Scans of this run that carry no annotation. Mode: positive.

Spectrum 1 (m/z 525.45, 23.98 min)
357.27	115
381.52	90
409.34	197
437.35	108
449.40	80
464.51	101
465.43	236
467.38	143
481.40	86
492.66	116
493.47	160
494.58	116
506.89	208
507.50	535
510.08	87
515.90	86
516.93	103
525.43	999

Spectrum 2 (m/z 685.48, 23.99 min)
535.54	30
553.46	43
624.51	36
625.52	999
626.55	212
655.47	73
656.59	32
667.55	98
668.54	40
669.48	22
685.51	271

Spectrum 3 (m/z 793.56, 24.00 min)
613.50	999
614.54	276
631.59	206
632.64	35
673.56	36
707.56	65
724.52	31
725.38	166
732.75	54
733.58	76
734.46	87
741.26	55
762.68	100
763.65	45
774.66	50
775.64	180
776.41	33
784.48	37

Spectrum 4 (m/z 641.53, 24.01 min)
449.31	278
479.41	139
508.68	87
509.59	241
510.53	119
525.43	322
527.57	85
569.55	208
581.60	248
582.39	101
583.36	163
609.56	87
610.73	112
611.41	136
612.50	91
623.59	480
624.56	222
641.49	999

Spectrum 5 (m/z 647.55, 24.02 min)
400.44	84
417.37	127
418.36	317
419.40	103
435.43	224
436.36	589
437.34	215
454.41	127
459.40	50
478.44	108
479.42	54
495.46	63
496.35	317
497.50	117
585.44	81
586.51	999
587.48	678
628.47	74

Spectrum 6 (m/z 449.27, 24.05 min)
239.37	92
253.23	111
293.12	87
307.32	111
319.19	213
321.34	335
337.28	91
361.44	107
363.15	216
365.23	101
375.45	166
387.30	161
389.44	220
391.35	296
413.34	179
417.49	172
421.23	98
431.38	999

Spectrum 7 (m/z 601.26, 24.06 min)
239.21	156
257.10	155
293.35	234
295.13	123
311.28	229
339.38	189
349.39	427
363.38	233
367.32	124
379.37	145
381.22	192
433.41	667
450.80	196
451.42	999
469.53	475
565.55	145
569.52	330
583.57	521

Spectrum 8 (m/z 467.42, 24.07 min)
255.28	47
295.22	45
319.31	43
321.19	140
335.30	31
339.28	60
363.27	44
375.29	47
379.47	37
381.33	47
385.31	40
393.48	68
397.32	30
407.26	74
413.38	32
431.40	222
435.39	47
449.34	999

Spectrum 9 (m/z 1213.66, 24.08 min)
683.43	245
684.58	284
685.55	999
686.52	186
766.73	158
785.82	127
818.14	104
852.43	145
918.62	119
1066.66	147
1114.44	146
1136.86	144
1167.02	211
1180.30	134
1193.58	106
1195.61	197
1197.05	400
1205.99	247

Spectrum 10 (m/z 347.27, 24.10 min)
207.19	53
249.17	25
273.23	527
289.06	52
290.32	25
291.23	999
298.46	23
299.26	22
301.37	31
315.33	108
319.27	48
329.35	103
332.26	30
347.18	30

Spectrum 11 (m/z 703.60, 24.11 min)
625.55	29
641.62	31
642.49	220
643.49	130
644.74	26
645.53	24
684.68	106
685.49	999
686.58	70

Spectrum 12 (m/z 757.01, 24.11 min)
599.39	95
639.95	64
685.61	138
696.00	115
696.60	609
697.48	575
708.58	72
709.53	115
710.54	78
726.71	118
727.57	201
739.34	118
740.49	67
741.52	999
742.51	895
743.52	735
744.56	129
745.42	73

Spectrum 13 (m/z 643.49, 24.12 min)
451.41	63
479.37	37
493.41	42
511.53	91
512.66	23
527.39	780
528.50	145
565.45	23
571.57	32
583.57	64
584.41	63
585.64	53
599.57	39
611.47	24
613.43	31
625.39	883
626.45	304
643.47	999

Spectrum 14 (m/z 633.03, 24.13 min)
293.10	560
347.59	452
444.29	734
445.44	999
459.51	871
516.44	410
519.40	561
545.58	603
565.27	526
575.36	424
596.72	425
601.35	472
604.41	431
614.67	994
615.57	455
617.35	539
623.07	358
624.10	496

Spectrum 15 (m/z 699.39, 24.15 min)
507.45	27
567.47	22
638.59	125
639.50	999
640.53	62
681.47	168

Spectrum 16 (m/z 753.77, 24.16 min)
685.46	130
693.47	999
694.51	356
707.55	25

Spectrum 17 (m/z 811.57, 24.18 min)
535.42	70
553.49	63
607.59	34
653.35	146
654.59	48
667.48	191
668.50	67
741.41	36
742.51	516
743.50	999
750.48	101
751.59	298
752.55	84
764.34	51
765.42	39
781.09	25
793.53	45
811.67	98

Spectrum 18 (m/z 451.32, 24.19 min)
265.18	77
293.19	155
295.26	137
321.20	164
337.34	113
349.33	132
351.40	77
361.30	76
363.30	108
375.33	94
379.35	157
391.40	82
393.39	204
415.40	329
419.27	96
432.62	296
433.43	999
441.68	167

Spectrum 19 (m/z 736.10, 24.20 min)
426.23	22
641.52	55
667.44	33
681.46	183
682.47	170
683.52	646
684.52	183
685.61	47
701.49	65
702.64	32
703.53	62
704.58	26
705.53	24
727.53	999
728.50	453
729.51	117

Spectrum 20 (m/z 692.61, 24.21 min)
641.47	999
642.50	396
643.57	118
657.50	62
683.67	29

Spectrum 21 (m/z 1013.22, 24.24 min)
641.25	177
642.46	187
643.35	121
663.30	673
664.47	193
693.63	240
702.65	810
703.44	999
704.36	178
705.44	210
741.29	171
742.61	366
743.60	272
744.49	116
763.46	131
852.43	96
944.38	129
994.74	113

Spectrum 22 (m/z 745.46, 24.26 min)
683.52	69
684.55	999
685.52	258
726.72	25
727.59	150

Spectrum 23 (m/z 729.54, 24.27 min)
536.50	26
554.53	41
668.41	999
669.52	235
698.43	22
710.52	40
729.48	25

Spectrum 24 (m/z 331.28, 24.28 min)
184.99	183
193.21	308
198.18	301
199.01	193
219.04	105
227.27	140
257.12	103
268.14	102
269.40	423
271.10	92
273.15	169
275.19	198
298.59	340
299.38	539
312.44	999
313.34	753
316.09	146
331.43	255

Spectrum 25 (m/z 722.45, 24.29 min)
435.45	35
453.27	21
643.23	27
661.48	116
662.41	98
663.40	338
665.48	39
685.61	56
686.86	47
687.49	226
691.99	26
692.75	44
699.63	30
701.49	184
703.46	999
704.51	179
705.42	66
712.88	80

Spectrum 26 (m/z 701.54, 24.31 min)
569.47	26
623.45	78
640.62	52
641.49	280
643.48	93
682.94	129
683.54	999
684.47	34
691.71	79
701.58	69

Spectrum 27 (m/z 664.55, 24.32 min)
382.25	40
415.26	34
435.38	44
436.48	51
454.46	46
473.39	142
496.40	110
514.37	66
532.45	28
605.52	46
632.50	32
641.49	190
642.48	137
643.55	146
644.55	63
645.64	510
646.42	999
655.84	34

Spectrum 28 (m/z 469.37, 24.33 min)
255.22	138
257.39	73
295.20	91
310.95	71
329.27	357
335.46	66
379.32	104
381.38	76
397.32	90
411.24	169
415.44	115
417.34	129
423.36	71
433.40	292
437.40	153
450.92	271
451.58	999
462.96	129

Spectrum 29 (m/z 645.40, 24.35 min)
229.14	33
239.26	40
309.25	32
361.44	49
379.39	40
381.47	47
399.44	96
417.40	365
435.43	794
453.47	136
477.39	147
495.42	237
513.43	68
531.43	78
549.46	29
567.54	152
585.47	999
627.55	129

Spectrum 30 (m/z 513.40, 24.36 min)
318.96	68
335.33	62
349.40	65
361.27	80
377.44	68
379.43	106
381.32	320
399.36	189
417.39	366
425.51	65
434.37	101
435.48	999
445.34	216
453.49	781
480.57	76
481.55	182
495.42	953
504.72	63

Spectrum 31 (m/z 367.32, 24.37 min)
169.04	101
211.13	87
221.16	92
239.19	157
263.32	108
291.18	44
293.13	82
295.14	66
307.14	272
308.34	247
309.21	313
311.51	49
322.36	115
323.44	57
335.35	999
348.54	111
349.31	495
367.23	53

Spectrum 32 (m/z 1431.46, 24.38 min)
625.49	46
685.45	604
686.69	561
725.40	114
726.81	92
727.56	244
728.70	314
746.26	33
1300.04	58
1312.00	55
1313.63	37
1315.81	67
1320.45	44
1348.28	29
1371.00	108
1371.86	999
1383.82	33
1398.36	36

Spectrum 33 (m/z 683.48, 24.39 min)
491.50	63
509.47	92
525.43	113
551.76	92
595.51	80
597.47	61
609.64	87
621.90	102
622.70	509
623.47	999
624.44	135
625.43	274
626.60	69
651.65	71
653.52	164
665.49	239
668.55	170
683.61	183

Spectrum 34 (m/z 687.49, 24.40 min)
417.44	125
435.45	170
453.19	23
477.28	39
495.48	68
527.45	295
528.43	999
529.40	179
536.54	26
554.46	30
570.56	24
608.54	25
626.47	636
627.47	843
656.54	31
668.56	181
669.50	81
687.54	56

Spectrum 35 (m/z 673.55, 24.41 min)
377.34	45
441.50	24
479.40	61
493.52	282
494.39	63
511.43	90
512.17	21
553.31	50
557.45	999
558.43	296
613.54	31
641.43	45
643.54	31
655.53	187
656.54	60
659.39	40
666.12	23
673.58	494

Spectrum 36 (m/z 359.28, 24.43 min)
179.00	32
184.94	84
226.25	831
284.41	32
297.40	46
299.29	29
301.12	42
303.38	37
315.38	43
322.32	23
327.26	49
329.22	22
340.39	999
341.33	442
359.36	932

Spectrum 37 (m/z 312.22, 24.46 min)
135.10	76
157.37	129
182.82	56
187.22	79
246.49	54
254.38	66
266.05	57
266.90	62
276.20	120
279.21	439
280.14	199
281.26	59
283.04	159
285.30	95
291.23	76
293.35	571
294.26	128
312.31	999

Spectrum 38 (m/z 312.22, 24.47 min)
176.90	48
195.09	82
206.84	44
236.83	72
239.09	48
251.19	58
253.12	103
254.09	65
266.99	64
268.14	53
268.93	55
278.56	93
279.29	105
280.27	58
282.79	95
293.32	518
294.29	239
312.49	999

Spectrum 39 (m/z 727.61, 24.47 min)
475.45	27
535.40	78
536.43	27
553.50	96
554.45	31
569.42	29
607.52	25
637.52	23
667.47	999
668.52	278
685.56	25
697.44	69
698.40	27
709.53	97
710.46	32
727.54	271

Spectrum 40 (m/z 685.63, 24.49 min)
493.34	24
527.30	756
528.42	162
535.44	32
553.44	56
607.58	25
624.77	91
625.46	999
626.50	174
654.75	21
655.57	52
667.49	171
668.52	57
669.69	32
670.51	58
685.60	344

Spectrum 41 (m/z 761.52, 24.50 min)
643.51	31
683.56	25
700.39	24
701.63	65
702.47	22
703.45	129
709.61	22
727.38	36
728.55	138
729.42	30
738.67	21
742.43	48
743.54	999
744.57	45
751.60	36
753.59	23

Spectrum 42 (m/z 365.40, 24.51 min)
126.01	138
185.09	38
203.04	48
240.15	32
262.25	999
305.22	29
307.40	960
321.35	20
333.26	42
347.26	43

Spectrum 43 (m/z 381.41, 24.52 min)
141.97	55
171.04	940
251.10	46
278.21	93
291.20	117
293.22	52
307.29	41
319.41	103
321.24	102
323.39	296
337.33	103
345.20	54
349.34	999
350.36	119
360.40	69
363.31	343
368.96	110
381.33	292

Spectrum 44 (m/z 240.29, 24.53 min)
70.94	34
80.90	175
82.92	136
84.94	96
94.90	781
97.00	82
98.91	20
108.95	999
122.98	203
165.14	117
183.12	929
184.20	36
212.15	71
240.17	457

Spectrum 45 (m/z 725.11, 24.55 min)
664.47	116
665.53	139
689.43	28
695.61	46
703.51	999
704.47	216
710.49	68

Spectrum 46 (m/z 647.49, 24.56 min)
400.37	72
417.41	118
418.38	331
419.41	116
435.38	208
436.37	669
437.40	243
453.43	55
454.41	128
478.47	137
495.36	92
496.39	344
497.34	129
568.42	78
585.73	149
586.47	999
587.43	569
628.43	84

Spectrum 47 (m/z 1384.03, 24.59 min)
623.64	156
685.65	553
686.76	148
701.48	707
702.88	358
703.56	999
704.37	470
723.48	153
781.35	168
1183.72	185
1191.95	312
1205.59	750
1263.15	678
1303.70	238
1321.08	174
1323.20	504
1324.06	799
1383.68	355

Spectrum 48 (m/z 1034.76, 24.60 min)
675.33	76
683.70	30
685.53	201
693.27	77
703.49	999
704.53	349
705.45	29

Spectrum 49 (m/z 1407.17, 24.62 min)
685.52	759
686.51	999
703.89	384
744.13	126
746.79	82
1036.17	136
1037.18	163
1074.78	137
1264.61	128
1304.19	79
1312.08	174
1346.31	285
1347.09	415
1360.08	113
1374.10	172
1376.03	262
1388.27	218
1397.10	276

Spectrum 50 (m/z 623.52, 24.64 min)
421.44	172
422.37	68
473.43	686
474.43	190
491.37	999
492.44	176
509.15	76
533.58	499
534.54	162
535.67	69
537.56	125
563.32	183
564.35	75
565.62	109
591.52	141
593.51	81
605.45	158
623.65	630

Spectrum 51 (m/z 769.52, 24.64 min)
535.44	47
553.42	20
649.46	54
708.51	49
709.55	999
710.51	186
739.46	28
751.45	43
769.52	110

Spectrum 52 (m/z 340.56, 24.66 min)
134.98	88
196.99	32
206.10	52
208.97	65
253.02	70
265.26	32
272.48	60
273.36	42
279.20	28
281.25	28
296.60	67
308.47	132
309.32	191
322.28	71
323.31	103
324.95	30
331.23	47
340.54	999

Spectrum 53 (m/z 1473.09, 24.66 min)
604.65	386
685.63	331
767.31	328
775.79	370
792.52	137
809.57	271
977.84	366
1074.42	247
1132.10	167
1174.54	124
1268.20	143
1412.10	447
1413.34	880
1414.08	194
1437.73	185
1438.67	140
1454.96	999
1459.15	831

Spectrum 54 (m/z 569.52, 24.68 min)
365.26	28
433.16	27
451.36	50
508.70	114
509.44	999
510.45	269
537.48	30
551.37	100
552.48	32
569.43	191

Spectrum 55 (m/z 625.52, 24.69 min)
437.37	367
475.31	825
476.54	206
492.58	169
493.48	999
494.36	300
495.36	295
496.47	276
534.79	150
535.45	285
565.31	370
567.68	184
593.47	348
594.84	218
595.55	595
596.51	503
607.52	459
625.58	949

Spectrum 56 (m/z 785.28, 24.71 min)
723.74	170
724.49	999
725.43	916
727.68	22
767.07	68
767.71	135

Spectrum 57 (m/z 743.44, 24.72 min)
623.43	424
665.57	42
682.37	53
683.52	999
685.49	39
725.47	914

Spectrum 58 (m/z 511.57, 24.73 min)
379.21	59
397.68	73
423.07	105
433.43	96
437.42	59
442.69	67
443.37	421
451.37	460
453.32	136
454.72	84
467.42	270
479.34	261
480.89	119
481.58	162
482.46	188
493.32	677
494.43	130
511.52	999

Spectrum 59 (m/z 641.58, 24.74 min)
438.46	44
452.37	49
453.31	55
491.36	67
509.54	50
510.47	37
525.37	87
526.49	73
581.48	38
583.67	43
609.49	999
610.39	70
611.44	37
612.63	35
623.57	257
624.51	92
626.43	73
641.53	298

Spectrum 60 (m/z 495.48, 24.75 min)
361.26	90
363.27	106
381.30	100
393.58	119
395.21	80
407.57	252
417.40	201
419.95	105
433.23	97
435.32	967
437.49	327
462.62	124
463.35	310
476.83	114
477.51	292
479.20	101
485.99	79
495.48	999

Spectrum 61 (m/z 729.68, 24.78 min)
536.57	43
537.49	42
569.46	185
570.42	622
571.41	442
572.46	62
609.58	39
667.61	62
668.55	455
669.52	999
670.49	101
685.51	91
686.53	48
699.49	73
710.52	81
711.55	203
712.59	40
729.53	317

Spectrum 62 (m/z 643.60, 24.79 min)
433.48	80
451.45	137
492.37	90
493.43	298
511.44	89
526.65	92
527.37	999
528.37	229
571.50	168
583.61	154
585.41	82
610.43	86
611.51	121
613.55	104
624.52	101
625.44	854
626.51	239
643.62	370

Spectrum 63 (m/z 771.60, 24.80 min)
667.52	32
703.45	24
709.47	26
710.55	254
711.53	91
727.53	336
728.59	51
753.56	999
754.58	80

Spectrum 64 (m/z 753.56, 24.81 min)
535.48	28
553.45	80
554.32	21
595.46	419
596.47	90
625.46	23
667.56	49
668.74	24
684.33	113
685.46	539
693.46	999
694.46	278
707.61	48
723.69	49
735.54	67
745.57	25
753.71	110

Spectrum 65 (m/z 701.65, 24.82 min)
527.41	25
585.51	21
641.48	999
642.50	215
643.48	35
671.48	21
683.54	443
684.54	149
686.37	24
701.46	131

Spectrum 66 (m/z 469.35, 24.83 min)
215.20	106
311.25	54
321.34	59
329.27	235
337.28	53
339.34	127
365.32	62
387.48	59
393.39	57
397.19	74
401.29	83
409.39	63
411.33	57
433.42	296
437.42	122
450.32	162
451.43	999
459.76	191

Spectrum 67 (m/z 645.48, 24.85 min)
311.32	38
379.32	34
399.52	62
417.32	252
435.45	427
453.46	112
477.43	89
493.59	42
495.47	153
513.40	37
528.38	43
531.43	44
567.53	108
585.45	999
613.43	52
614.67	34
626.45	60
627.52	141

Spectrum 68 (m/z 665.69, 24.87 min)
473.46	140
474.39	45
491.44	43
605.41	999
606.49	208
607.51	85
608.50	40
635.51	24
647.54	47
665.31	65

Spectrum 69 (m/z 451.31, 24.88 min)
293.33	57
295.19	77
311.14	67
313.36	50
319.47	73
321.34	189
337.24	85
363.41	65
365.43	49
375.40	52
377.38	50
381.32	53
391.34	68
393.48	125
405.46	49
415.42	228
419.32	67
433.37	999

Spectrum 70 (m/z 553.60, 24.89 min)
475.43	26
493.45	999
494.46	245
523.38	93
524.44	41
535.42	136
536.45	58
553.39	346

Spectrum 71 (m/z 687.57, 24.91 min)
361.39	27
379.38	33
399.49	39
417.43	217
435.41	407
453.45	52
477.50	91
495.42	155
513.27	29
528.49	60
573.45	33
591.48	30
609.58	77
625.83	121
626.51	701
627.48	999
669.48	116
687.44	28

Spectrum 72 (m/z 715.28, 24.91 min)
583.70	64
599.27	41
619.47	22
625.45	26
636.72	24
637.61	30
641.33	30
654.57	81
655.58	332
669.59	22
683.49	999
684.46	608
685.56	302
697.53	82
703.51	133
705.60	28
715.06	125

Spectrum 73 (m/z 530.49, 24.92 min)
168.13	21
192.18	60
212.99	25
362.40	90
380.30	930
381.46	35
396.43	23
398.32	999
399.35	34
472.39	28
502.50	31
512.35	484
513.44	34

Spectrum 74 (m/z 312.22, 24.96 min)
155.15	56
176.06	47
201.11	36
223.26	66
240.98	94
251.29	79
253.16	207
255.23	42
262.17	76
266.47	93
275.73	72
279.27	999
280.23	389
281.23	41
282.73	63
293.34	534
294.25	301
312.33	258

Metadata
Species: Actaea racemosa
MS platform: LTQ XL
Sample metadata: material: commercial supplement
Project: Analysis of botanicals and botanical supplements by LC-MS/MS-based molecular networking: approaches for annotating plant metabolites and authentication
